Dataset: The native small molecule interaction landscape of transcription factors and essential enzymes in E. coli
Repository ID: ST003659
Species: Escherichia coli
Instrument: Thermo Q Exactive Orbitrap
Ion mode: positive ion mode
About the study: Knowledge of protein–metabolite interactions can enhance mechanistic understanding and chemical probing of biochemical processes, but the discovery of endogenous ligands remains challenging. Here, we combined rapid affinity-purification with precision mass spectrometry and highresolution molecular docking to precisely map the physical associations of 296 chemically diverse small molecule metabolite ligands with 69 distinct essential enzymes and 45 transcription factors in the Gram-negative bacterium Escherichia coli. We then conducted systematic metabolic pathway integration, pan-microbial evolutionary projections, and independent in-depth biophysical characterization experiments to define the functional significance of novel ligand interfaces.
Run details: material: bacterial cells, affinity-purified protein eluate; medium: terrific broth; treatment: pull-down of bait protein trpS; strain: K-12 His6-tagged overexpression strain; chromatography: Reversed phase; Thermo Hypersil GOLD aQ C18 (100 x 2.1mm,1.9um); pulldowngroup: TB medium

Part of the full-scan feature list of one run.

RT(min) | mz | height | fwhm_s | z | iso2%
7.27 | 118.156 | 6.8e5 | 6 | - | -
7.27 | 574.263 | 3.3e5 | 6 | - | -
7.27 | 441.370 | 2.6e5 | 6 | - | -
7.27 | 789.528 | 2.3e5 | 7 | - | -
7.27 | 710.459 | 2.3e5 | 10 | - | -
7.27 | 666.433 | 1.8e5 | 7 | - | -
7.27 | 181.131 | 1.1e5 | 14 | - | -
7.29 | 523.373 | 6.0e5 | 8 | 1 | -
7.29 | 118.092 | 1.6e5 | 23 | - | -
7.29 | 353.207 | 1.6e5 | 25 | - | -
7.29 | 516.316 | 1.4e5 | 46 | - | -
7.31 | 488.299 | 2.9e6 | 6 | 1 | -
7.31 | 409.161 | 1.2e6 | 5 | - | -
7.31 | 526.276 | 9.9e5 | 4 | - | -
7.31 | 118.089 | 6.0e5 | 4 | - | -
7.31 | 504.294 | 5.1e5 | 5 | - | -
7.31 | 118.020 | 1.1e5 | 19 | - | -
7.33 | 525.428 | 1.1e6 | 5 | 1 | 21
7.33 | 235.336 | 3.2e5 | 13 | - | -
7.33 | 754.485 | 1.5e5 | 8 | - | -
7.33 | 141.107 | 1.3e5 | 14 | - | -
7.35 | 118.225 | 1.1e5 | 18 | - | -
7.35 | 329.246 | 1.1e5 | 32 | - | -
7.39 | 515.423 | 1.5e7 | 7 | 1 | 3
7.39 | 531.418 | 3.3e6 | 7 | 1 | -
7.39 | 547.413 | 2.1e6 | 7 | 1 | -
7.39 | 118.088 | 6.6e5 | 8 | - | -
7.39 | 483.418 | 3.7e5 | 5 | - | -
7.39 | 569.394 | 2.0e5 | 6 | - | -
7.39 | 293.243 | 1.3e5 | 23 | - | -
7.39 | 105.138 | 1.2e5 | 31 | - | -
7.41 | 513.429 | 7.3e5 | 5 | 1 | -
7.41 | 118.157 | 6.2e5 | 13 | - | -
7.41 | 192.174 | 1.5e5 | 55 | - | -
7.41 | 180.097 | 1.0e5 | 12 | - | -
7.45 | 390.285 | 8.1e4 | 8 | - | -
7.49 | 235.139 | 3.9e5 | 25 | - | -
7.49 | 541.439 | 1.7e5 | 12 | - | -
7.49 | 265.132 | 1.1e5 | 10 | - | -
7.51 | 477.379 | 1.5e6 | 5 | - | -
